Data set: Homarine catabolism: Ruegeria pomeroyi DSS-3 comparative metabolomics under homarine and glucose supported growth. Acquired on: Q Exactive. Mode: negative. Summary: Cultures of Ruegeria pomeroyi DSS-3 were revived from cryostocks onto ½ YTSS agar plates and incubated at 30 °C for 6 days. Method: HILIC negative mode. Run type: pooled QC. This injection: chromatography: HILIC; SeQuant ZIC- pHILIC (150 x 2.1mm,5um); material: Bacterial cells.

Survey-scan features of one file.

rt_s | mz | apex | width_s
1055 | 156.0557 | 4.0e4 | 16
1055 | 85.0394 | 3.8e4 | 11
1056 | 184.0622 | 7.2e4 | 12
1056 | 119.0603 | 7.1e4 | 15
1056 | 188.0570 | 5.9e4 | 35
1056 | 165.0405 | 4.4e4 | 15
1056 | 200.0572 | 3.8e4 | 16
1056 | 204.0886 | 3.7e4 | 10
1056 | 147.0302 | 3.5e4 | 14
1057 | 100.9844 | 1.9e5 | 176
1060 | 115.0752 | 2.0e5 | 232
1060 | 158.0715 | 3.7e4 | 18
1062 | 100.9844 | 1.7e5 | 32
1062 | 115.0056 | 4.0e4 | 37
1063 | 135.0189 | 4.7e4 | 14
1065 | 112.0391 | 6.8e4 | 16
1065 | 115.0137 | 4.3e4 | 7
1066 | 244.9058 | 4.1e4 | 20
1067 | 110.0236 | 5.2e4 | 45
1067 | 119.0603 | 4.9e4 | 30
1069 | 61.0165 | 1.8e5 | 9
1069 | 117.0909 | 4.3e4 | 32
1070 | 76.0027 | 4.6e4 | 12
1071 | 104.0241 | 3.6e4 | 40
1073 | 61.0172 | 1.5e5 | 13
1074 | 112.0141 | 5.6e4 | 51
1078 | 228.0696 | 3.7e4 | 21
1078 | 99.0551 | 3.5e4 | 24
1079 | 133.0508 | 2.5e5 | 26
1079 | 147.0666 | 1.9e5 | 5
1079 | 190.0728 | 1.1e5 | 7
1079 | 116.0242 | 9.5e4 | 4
1079 | 228.0887 | 6.1e4 | 24
1079 | 210.0781 | 6.1e4 | 27
1079 | 160.0620 | 4.7e4 | 37
1080 | 61.0367 | 3.6e4 | 14
1082 | 82.0478 | 4.0e4 | 4
1082 | 235.9532 | 3.7e4 | 9
1083 | 61.0164 | 1.7e5 | 14
1086 | 191.0568 | 5.2e4 | 21
1086 | 200.0572 | 5.0e4 | 9
1086 | 126.0297 | 4.9e4 | 47
1086 | 162.0776 | 4.7e4 | 19
1086 | 147.0301 | 4.7e4 | 13
1087 | 66.0085 | 2.0e5 | 16
1087 | 99.0187 | 1.4e5 | 22
1087 | 141.0294 | 4.8e4 | 15
1087 | 137.0458 | 4.7e4 | 16
1088 | 61.0169 | 1.9e5 | 7
1088 | 284.2675 | 4.9e4 | 36
1088 | 84.9894 | 4.4e4 | 36
1090 | 94.0034 | 8.1e4 | 7
1090 | 146.0544 | 6.1e4 | 25
1090 | 135.0665 | 4.4e4 | 17
1090 | 203.0933 | 4.4e4 | 79
1090 | 115.0137 | 4.2e4 | 18
1090 | 155.9460 | 3.7e4 | 10
1091 | 68.9945 | 3.9e4 | 10
1092 | 200.0935 | 4.8e4 | 19
1092 | 188.0571 | 4.4e4 | 33
1092 | 176.0458 | 4.3e4 | 34
1092 | 132.0192 | 4.2e4 | 15
1092 | 180.0772 | 3.4e4 | 12
1092 | 159.0303 | 3.4e4 | 10
1095 | 225.0889 | 3.5e4 | 20
1098 | 61.0174 | 9.9e4 | 7
1098 | 115.0501 | 3.7e4 | 36
1099 | 196.0621 | 3.7e4 | 7
1104 | 115.0024 | 3.6e4 | 35
1105 | 61.0082 | 4.7e4 | 19
1105 | 235.1210 | 4.3e4 | 18
1107 | 61.0028 | 7.0e4 | 11
1108 | 199.0618 | 3.3e4 | 14
1109 | 61.0259 | 6.7e4 | 48
1109 | 85.0394 | 4.8e4 | 40
1109 | 72.9918 | 4.2e4 | 46
1110 | 78.9656 | 3.4e4 | 19
1111 | 214.0814 | 1.2e5 | 15
1111 | 298.9135 | 1.0e5 | 47
1111 | 68.9945 | 5.0e4 | 23
1111 | 61.0205 | 3.4e4 | 14
1112 | 61.0165 | 2.4e5 | 4
1112 | 66.0085 | 1.9e5 | 13
1112 | 154.0612 | 5.4e4 | 9
1112 | 135.0302 | 5.4e4 | 16
1112 | 174.0776 | 4.7e4 | 16
1112 | 200.0572 | 4.3e4 | 8
1112 | 84.0271 | 4.2e4 | 57
1112 | 226.8893 | 4.1e4 | 39
1112 | 135.0189 | 3.4e4 | 8
1113 | 98.9478 | 8.7e4 | 34
1113 | 262.9075 | 3.3e4 | 27
1114 | 191.0567 | 5.2e4 | 7
1114 | 185.0824 | 5.0e4 | 7
1114 | 176.0458 | 4.2e4 | 14
1114 | 160.0620 | 3.9e4 | 20
1114 | 213.0880 | 3.6e4 | 8
1115 | 173.0460 | 9.9e4 | 13
1115 | 183.0668 | 4.5e4 | 15
1115 | 225.0889 | 4.5e4 | 16
1115 | 156.0558 | 4.2e4 | 5
1115 | 232.0835 | 3.9e4 | 13
1115 | 132.0193 | 3.6e4 | 19
1115 | 146.0543 | 3.5e4 | 16
1116 | 73.0157 | 3.9e4 | 10
1119 | 61.0368 | 3.6e4 | 8
1121 | 61.0165 | 1.3e5 | 5
1122 | 162.0776 | 5.0e4 | 19
1122 | 196.0621 | 4.7e4 | 20
1122 | 78.9656 | 3.3e4 | 18
1123 | 165.0184 | 3.7e4 | 8
1124 | 135.0301 | 5.6e4 | 16
1125 | 116.9583 | 3.8e4 | 30
1126 | 358.8805 | 5.1e4 | 169
1127 | 183.0669 | 5.5e4 | 7
1129 | 176.0820 | 4.4e4 | 15
1130 | 258.9209 | 1.3e5 | 182
1131 | 214.0813 | 8.6e4 | 9
1131 | 126.0298 | 4.3e4 | 14
1131 | 147.0301 | 3.5e4 | 8
1132 | 336.8986 | 7.5e4 | 45
1132 | 73.0157 | 4.0e4 | 13
1134 | 84.9894 | 4.2e4 | 13
1135 | 137.0458 | 6.9e4 | 13
1135 | 94.0034 | 5.7e4 | 27
1135 | 257.9244 | 3.3e4 | 5
1135 | 141.0295 | 3.3e4 | 18
1137 | 200.0572 | 3.9e4 | 14
1138 | 66.0085 | 1.5e5 | 13
1138 | 160.0620 | 5.4e4 | 8
1138 | 107.0367 | 4.2e4 | 7
1138 | 61.0078 | 4.1e4 | 44
1138 | 61.0164 | 2.4e5 | 6
1138 | 151.0616 | 6.2e4 | 18
1140 | 74.9925 | 6.2e4 | 44
1140 | 197.9572 | 4.3e4 | 34
1140 | 164.9831 | 4.1e4 | 19
1140 | 188.0571 | 3.9e4 | 28
1143 | 61.0011 | 1.6e5 | 14
1143 | 200.0936 | 4.8e4 | 47
1143 | 156.9956 | 4.9e4 | 103
1143 | 204.0886 | 4.0e4 | 17
1145 | 119.0603 | 4.5e4 | 28
1145 | 77.9683 | 3.7e4 | 27
1147 | 61.0358 | 1.0e5 | 28
1147 | 144.9745 | 4.5e4 | 110
1147 | 61.0270 | 4.2e4 | 21
1147 | 141.0294 | 3.7e4 | 13
1147 | 135.0665 | 3.7e4 | 34
1148 | 135.0302 | 4.4e4 | 15
1148 | 129.0546 | 4.1e4 | 42
1150 | 138.9865 | 3.3e4 | 19
1152 | 198.9536 | 1.3e5 | 149
1152 | 101.0232 | 1.1e5 | 108
1152 | 61.0024 | 8.2e4 | 15
1152 | 61.0367 | 4.6e4 | 10
1153 | 114.0184 | 1.3e5 | 18
1153 | 188.9387 | 4.8e4 | 7
1153 | 72.9918 | 4.5e4 | 10
1153 | 226.8868 | 4.1e4 | 14
1153 | 165.0184 | 4.0e4 | 9
1153 | 76.0027 | 3.9e4 | 11
1154 | 61.0167 | 1.8e5 | 16
1154 | 73.0156 | 4.3e4 | 17
1155 | 61.0088 | 7.1e4 | 18
1159 | 99.0551 | 3.4e4 | 13
1160 | 220.9358 | 7.4e4 | 32
1160 | 61.0368 | 5.1e4 | 11
1160 | 151.0616 | 3.7e4 | 7
1161 | 160.0620 | 4.5e4 | 22
1161 | 146.0543 | 3.3e4 | 6
1162 | 188.0570 | 4.6e4 | 5
1162 | 94.0398 | 3.9e4 | 8
1164 | 100.9449 | 3.3e4 | 36
1165 | 82.9597 | 3.8e4 | 7
1165 | 165.0184 | 3.3e4 | 12
1166 | 276.9316 | 5.7e4 | 44
1168 | 85.0394 | 4.7e4 | 56
1168 | 129.0545 | 4.5e4 | 21
1168 | 173.9566 | 3.9e4 | 26
1168 | 115.0027 | 3.6e4 | 13
1169 | 61.0163 | 2.3e5 | 7
1170 | 61.0171 | 1.9e5 | 6
1170 | 76.0027 | 4.8e4 | 13
1170 | 141.0295 | 3.7e4 | 18
1170 | 235.1209 | 3.5e4 | 13
1171 | 61.0367 | 4.5e4 | 20
1172 | 119.0239 | 1.1e5 | 8
1172 | 153.0296 | 3.5e4 | 11
1172 | 199.0732 | 3.4e4 | 13
1173 | 90.0085 | 1.7e5 | 5
1173 | 135.0665 | 5.5e4 | 7
1173 | 183.0668 | 5.4e4 | 14
1173 | 188.0570 | 5.3e4 | 16
1173 | 159.0304 | 5.1e4 | 8
1173 | 95.0602 | 4.6e4 | 28
1173 | 146.0543 | 4.1e4 | 12
1173 | 78.9577 | 4.1e4 | 33
1173 | 72.9918 | 3.6e4 | 7
1173 | 204.0886 | 3.5e4 | 6
1175 | 199.1698 | 4.6e4 | 51
1175 | 226.8894 | 4.2e4 | 53
1176 | 284.2676 | 4.4e4 | 31
1177 | 107.0368 | 3.6e4 | 7
1178 | 200.0936 | 5.0e4 | 23
1178 | 162.0776 | 4.5e4 | 31
1178 | 115.0137 | 4.3e4 | 25
1179 | 121.0508 | 3.0e5 | 28
1179 | 93.0082 | 1.8e5 | 5
1179 | 90.0085 | 1.7e5 | 4
1179 | 149.0458 | 1.5e5 | 29
1179 | 137.0346 | 1.4e5 | 32
1179 | 114.0184 | 1.2e5 | 33
1179 | 204.0886 | 6.0e4 | 20
1179 | 203.0933 | 5.6e4 | 59
1179 | 142.0400 | 4.6e4 | 13
1179 | 158.0715 | 4.3e4 | 13
1179 | 196.0620 | 4.0e4 | 12
1179 | 169.0511 | 3.8e4 | 9
1179 | 147.0302 | 3.4e4 | 7
1181 | 84.9894 | 4.7e4 | 38
1183 | 112.0140 | 4.9e4 | 27
1184 | 76.0027 | 6.2e4 | 11
1185 | 116.9584 | 4.2e4 | 31
1186 | 61.0166 | 2.3e5 | 5
1186 | 61.0087 | 6.8e4 | 33
1186 | 61.0262 | 5.3e4 | 56
1187 | 173.9566 | 3.7e4 | 16
1189 | 144.0557 | 1.2e5 | 6
1190 | 177.0409 | 4.0e4 | 21
1190 | 257.9245 | 3.9e4 | 58
1190 | 230.1045 | 3.9e4 | 6
1190 | 153.0295 | 3.8e4 | 9
1190 | 146.0543 | 3.5e4 | 10
1191 | 284.2675 | 4.0e4 | 20
1191 | 99.0551 | 3.7e4 | 25
1192 | 214.0802 | 1.2e5 | 207
1192 | 84.9894 | 5.3e4 | 37
1192 | 250.9475 | 3.8e4 | 6
1193 | 74.9925 | 6.8e4 | 15
1194 | 152.0344 | 3.7e4 | 14
1195 | 154.0612 | 5.8e4 | 65
1195 | 141.0294 | 4.0e4 | 15
1195 | 225.0891 | 3.9e4 | 9
1196 | 226.8868 | 4.2e4 | 21
1196 | 61.0102 | 3.5e4 | 8
1197 | 104.0241 | 6.1e4 | 12
1197 | 115.0137 | 4.8e4 | 16
1197 | 61.0047 | 4.2e4 | 12
1197 | 76.0027 | 4.1e4 | 5
1197 | 168.0406 | 4.1e4 | 22
1197 | 183.0668 | 3.7e4 | 13
1201 | 71.0125 | 3.8e4 | 9
1202 | 61.0033 | 6.4e4 | 11
1203 | 176.0570 | 3.9e4 | 30
1203 | 172.9695 | 3.4e4 | 9
1205 | 85.0394 | 4.4e4 | 21
1208 | 118.0398 | 3.1e5 | 5
1208 | 133.0508 | 2.7e5 | 58
1208 | 130.0400 | 2.6e5 | 33
1208 | 157.0510 | 2.2e5 | 8
1208 | 61.0164 | 2.1e5 | 8
1208 | 210.0781 | 6.3e4 | 4
1208 | 119.0603 | 6.2e4 | 16
1208 | 142.0400 | 5.8e4 | 11
1208 | 204.0886 | 5.7e4 | 26
1208 | 135.0189 | 5.4e4 | 21
1208 | 156.0558 | 5.1e4 | 40
1208 | 185.0825 | 5.0e4 | 44
1208 | 200.0572 | 4.9e4 | 8
1208 | 158.0351 | 4.2e4 | 10
1208 | 95.0602 | 3.9e4 | 36
1209 | 188.0571 | 4.7e4 | 16
1209 | 155.0452 | 3.8e4 | 22
1209 | 199.0619 | 3.4e4 | 13
1210 | 213.0885 | 3.3e4 | 14
1211 | 61.0173 | 1.7e5 | 10
1211 | 99.0551 | 3.6e4 | 22
1212 | 174.0777 | 3.8e4 | 28
1213 | 61.0039 | 4.3e4 | 6
1214 | 176.0820 | 4.2e4 | 17
1214 | 129.0546 | 4.1e4 | 39
1214 | 123.0301 | 3.3e4 | 10
1215 | 74.9924 | 5.8e4 | 15
1215 | 196.0622 | 5.0e4 | 23
1215 | 103.0388 | 3.3e4 | 25
1217 | 141.0658 | 3.4e4 | 23
1219 | 61.0085 | 6.3e4 | 6
1219 | 71.0125 | 3.3e4 | 11
1220 | 199.1699 | 4.7e4 | 43
1222 | 77.9683 | 3.5e4 | 16
1222 | 243.0998 | 3.3e4 | 9
1223 | 61.0163 | 1.4e5 | 6
1224 | 95.0238 | 2.8e5 | 56
1224 | 90.0085 | 2.1e5 | 4
1224 | 147.0302 | 6.7e4 | 16
1224 | 176.0458 | 6.0e4 | 51
1224 | 142.0400 | 5.6e4 | 8
1224 | 232.0837 | 5.5e4 | 5
1224 | 174.0776 | 5.1e4 | 13
1224 | 228.0887 | 4.9e4 | 22
1224 | 225.0890 | 4.8e4 | 20
1224 | 107.0368 | 4.7e4 | 38
1225 | 149.0346 | 4.0e4 | 38
1225 | 159.0303 | 3.8e4 | 11
1225 | 226.0730 | 3.4e4 | 10
1226 | 66.0085 | 2.5e5 | 16
1226 | 61.0167 | 2.0e5 | 14
1226 | 177.0410 | 5.5e4 | 8
1226 | 141.0295 | 4.6e4 | 21
1226 | 162.0299 | 4.3e4 | 9
1226 | 173.9566 | 4.2e4 | 19
1226 | 284.2676 | 4.1e4 | 74
1226 | 112.0505 | 4.0e4 | 9
1226 | 156.9956 | 3.8e4 | 11
1226 | 182.0561 | 3.7e4 | 16
1227 | 61.0174 | 9.8e4 | 7
1227 | 199.0617 | 3.8e4 | 6
1227 | 156.0405 | 3.3e4 | 13
1229 | 61.0085 | 7.3e4 | 11
1230 | 165.0406 | 4.7e4 | 59
1231 | 128.0342 | 1.5e5 | 212
1231 | 132.0292 | 3.5e4 | 19
1233 | 180.0771 | 3.8e4 | 26
1234 | 154.0613 | 4.9e4 | 17
1234 | 61.0358 | 1.0e5 | 25
1235 | 214.0802 | 1.1e5 | 46
1235 | 165.0185 | 4.0e4 | 14
1236 | 146.0543 | 5.0e4 | 63
1236 | 248.9731 | 4.2e4 | 11
1238 | 126.0297 | 6.0e4 | 16
1238 | 122.0237 | 3.6e4 | 6
1239 | 61.0087 | 5.4e4 | 9
1240 | 88.0028 | 1.4e5 | 91
1240 | 138.0924 | 4.8e4 | 20
1240 | 129.0546 | 4.2e4 | 22
1240 | 194.9052 | 3.7e4 | 7
1241 | 61.0168 | 1.6e5 | 10
1241 | 197.9573 | 5.2e4 | 44
1241 | 173.1037 | 4.8e4 | 35
1241 | 141.0295 | 4.6e4 | 25
1242 | 139.0502 | 1.5e5 | 7
1242 | 174.0778 | 6.4e4 | 8
1242 | 200.0571 | 4.9e4 | 14
1242 | 176.0569 | 4.3e4 | 8
1242 | 225.0890 | 4.3e4 | 30
1242 | 137.0539 | 3.9e4 | 13
1242 | 204.9126 | 3.4e4 | 16
1242 | 117.0446 | 3.3e4 | 16
1242 | 182.0564 | 3.3e4 | 7
1243 | 183.1120 | 2.0e5 | 27
1243 | 61.0199 | 4.2e4 | 12
1246 | 167.0567 | 3.5e4 | 11
1247 | 86.0235 | 2.9e5 | 165
1247 | 149.0459 | 1.9e5 | 16
1247 | 76.0027 | 7.8e4 | 6
1247 | 204.0886 | 5.4e4 | 13
1247 | 104.0242 | 5.0e4 | 12
1247 | 107.0368 | 5.0e4 | 11
1247 | 141.0658 | 4.9e4 | 28
1247 | 162.0776 | 4.9e4 | 11
1247 | 168.0770 | 4.8e4 | 17
1247 | 159.0303 | 4.8e4 | 9
1247 | 94.0398 | 4.5e4 | 17
1247 | 85.0031 | 4.4e4 | 19
1247 | 132.0192 | 4.0e4 | 31
1247 | 229.0840 | 3.9e4 | 7
1247 | 122.0712 | 3.4e4 | 15
1247 | 192.0771 | 3.3e4 | 18
1247 | 162.0300 | 3.3e4 | 12
1250 | 207.0882 | 3.6e4 | 20
1251 | 172.9695 | 4.2e4 | 27
1254 | 153.0295 | 4.5e4 | 20
1254 | 227.0572 | 3.4e4 | 13
1255 | 128.0342 | 1.5e5 | 41
1255 | 158.0715 | 4.7e4 | 66
1258 | 99.0551 | 4.7e4 | 13
1258 | 149.0540 | 4.1e4 | 5
1259 | 199.0619 | 3.6e4 | 10
1260 | 149.0346 | 4.4e4 | 32
1261 | 257.9244 | 4.2e4 | 20
1262 | 61.0091 | 6.2e4 | 20
1262 | 78.9577 | 4.6e4 | 73
1263 | 61.0164 | 1.8e5 | 13
1263 | 107.0367 | 4.4e4 | 17
1264 | 320.8956 | 6.1e4 | 90
1264 | 156.9956 | 4.2e4 | 27
1265 | 61.0366 | 4.7e4 | 22
1265 | 71.0125 | 4.2e4 | 8
1267 | 235.1212 | 3.8e4 | 12
1271 | 120.0555 | 3.4e5 | 13
1271 | 162.0776 | 4.9e4 | 16
1271 | 115.0501 | 3.5e4 | 7
1272 | 225.0889 | 6.1e4 | 20
1272 | 180.0771 | 5.4e4 | 41
1272 | 149.0539 | 3.9e4 | 10
1273 | 168.0405 | 4.1e4 | 11
1275 | 84.9894 | 5.5e4 | 71
1275 | 199.1698 | 5.5e4 | 68
1275 | 116.9583 | 4.7e4 | 30
